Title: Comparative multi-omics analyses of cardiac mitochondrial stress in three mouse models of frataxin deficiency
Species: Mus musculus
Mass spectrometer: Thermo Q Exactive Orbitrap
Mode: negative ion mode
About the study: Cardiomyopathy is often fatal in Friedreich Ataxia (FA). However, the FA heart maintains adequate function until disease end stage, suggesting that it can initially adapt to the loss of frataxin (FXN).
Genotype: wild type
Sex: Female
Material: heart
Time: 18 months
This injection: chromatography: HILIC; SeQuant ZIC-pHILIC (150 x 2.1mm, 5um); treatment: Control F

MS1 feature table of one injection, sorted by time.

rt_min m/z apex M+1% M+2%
0.15 187.072 1.6e4 - -
0.20 125.900 5.0e4 - -
0.20 128.040 1.8e4 - -
0.22 177.048 2.1e4 - -
0.22 151.021 1.7e4 - -
0.30 112.048 1.6e4 - -
0.33 125.900 4.6e4 - -
0.33 393.093 1.5e4 - -
0.35 154.026 7.7e4 - -
0.35 193.014 1.9e4 - -
0.35 128.030 1.8e4 - -
0.35 82.030 1.8e4 - -
0.37 179.056 2.2e4 - -
0.39 195.030 1.6e4 - -
0.39 211.097 1.6e4 - -
0.41 183.102 1.9e4 - -
0.41 253.217 1.6e4 - -
0.43 218.103 1.8e4 - -
0.46 160.025 1.8e4 - -
0.46 187.051 1.5e4 - -
0.48 170.028 1.9e4 - -
0.48 171.077 1.6e4 - -
0.48 165.041 1.5e4 - -
0.50 125.900 5.3e4 - -
0.50 109.001 4.1e4 - -
0.50 151.021 1.9e4 - -
0.50 148.906 1.9e4 - -
0.50 193.035 1.5e4 - -
0.52 289.902 1.5e4 - -
0.52 149.977 1.5e4 - -
0.56 177.092 1.6e4 - -
0.56 146.036 1.6e4 - -
0.56 132.068 1.6e4 - -
0.59 109.000 4.4e4 - -
0.59 130.061 2.2e4 - -
0.59 177.055 2.1e4 - -
0.59 119.976 1.8e4 - -
0.59 155.082 1.8e4 - -
0.59 136.051 1.7e4 - -
0.59 192.991 1.7e4 - -
